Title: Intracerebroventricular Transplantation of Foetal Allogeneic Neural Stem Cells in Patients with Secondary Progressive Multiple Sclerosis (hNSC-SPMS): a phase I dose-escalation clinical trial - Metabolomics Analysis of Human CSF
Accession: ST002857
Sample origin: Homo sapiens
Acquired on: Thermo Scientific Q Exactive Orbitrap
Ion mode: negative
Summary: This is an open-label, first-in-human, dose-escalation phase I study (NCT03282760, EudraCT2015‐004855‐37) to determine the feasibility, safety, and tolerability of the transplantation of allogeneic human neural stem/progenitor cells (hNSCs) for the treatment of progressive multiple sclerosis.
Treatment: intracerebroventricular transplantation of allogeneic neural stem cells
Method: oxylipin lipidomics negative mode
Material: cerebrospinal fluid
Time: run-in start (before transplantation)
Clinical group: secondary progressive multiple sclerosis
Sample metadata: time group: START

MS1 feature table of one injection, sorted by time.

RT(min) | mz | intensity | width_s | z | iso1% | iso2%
4.67 | 573.0906 | 1.5e5 | 3 | 1 | 48 | 64
4.67 | 537.1140 | 6.3e4 | 2 | 1 | 40 | 27
4.67 | 403.0920 | 5.7e4 | 2 | - | - | -
4.67 | 627.1462 | 3.4e4 | 2 | 1 | 56 | -
4.67 | 242.0376 | 3.3e4 | 3 | - | - | -
4.67 | 449.0976 | 3.0e4 | 2 | - | - | -
4.67 | 243.0355 | 2.3e4 | 3 | - | - | -
4.68 | 379.1889 | 3.5e4 | 2 | - | - | -
4.68 | 526.3150 | 3.3e4 | 2 | - | - | -
4.68 | 399.2752 | 3.3e4 | 3 | - | - | -
4.68 | 157.0972 | 2.6e4 | 18 | - | - | -
4.69 | 505.0515 | 7.1e4 | 6 | - | - | -
4.69 | 391.1774 | 2.4e4 | 2 | - | - | -
4.69 | 500.2784 | 1.3e5 | 2 | 1 | 24 | -
4.69 | 335.1899 | 9.8e4 | 3 | 1 | 19 | 22
4.69 | 527.0204 | 4.9e4 | 3 | 1 | 40 | 30
4.69 | 255.1964 | 4.4e4 | 17 | - | - | -
4.70 | 495.0489 | 2.6e5 | 2 | 1 | 39 | 27
4.70 | 299.2591 | 1.9e5 | 3 | 1 | 18 | -
4.70 | 449.0433 | 8.5e4 | 3 | 1 | 40 | 20
4.70 | 371.1685 | 6.0e4 | 2 | 1 | 30 | -
4.70 | 485.0201 | 4.5e4 | 2 | - | - | -
4.70 | 487.0171 | 2.3e4 | 2 | - | - | -
4.70 | 560.3802 | 2.0e4 | 3 | - | - | -
4.71 | 259.1189 | 4.2e4 | 2 | - | - | -
4.71 | 367.2456 | 2.7e4 | 8 | - | - | -
4.71 | 289.9368 | 2.3e4 | 17 | - | - | -
4.71 | 614.3464 | 2.1e4 | 2 | - | - | -
4.72 | 389.0413 | 3.4e4 | 5 | 1 | 26 | -
4.72 | 303.9887 | 2.3e4 | 16 | - | - | -
4.72 | 493.0695 | 1.4e5 | 3 | 1 | 37 | 23
4.72 | 383.1428 | 3.8e4 | 6 | - | - | -
4.72 | 116.9195 | 3.1e4 | 17 | - | - | -
4.72 | 483.0408 | 2.7e4 | 3 | - | - | -
4.73 | 393.1718 | 2.3e5 | 8 | 1 | 21 | -
4.73 | 398.3274 | 3.0e4 | 3 | - | - | -
4.73 | 327.2539 | 2.4e4 | 3 | - | - | -
4.74 | 461.1586 | 3.8e4 | 5 | - | - | -
4.74 | 476.2781 | 1.3e5 | 3 | 1 | 23 | -
4.74 | 499.0718 | 4.0e4 | 3 | 1 | 30 | 42
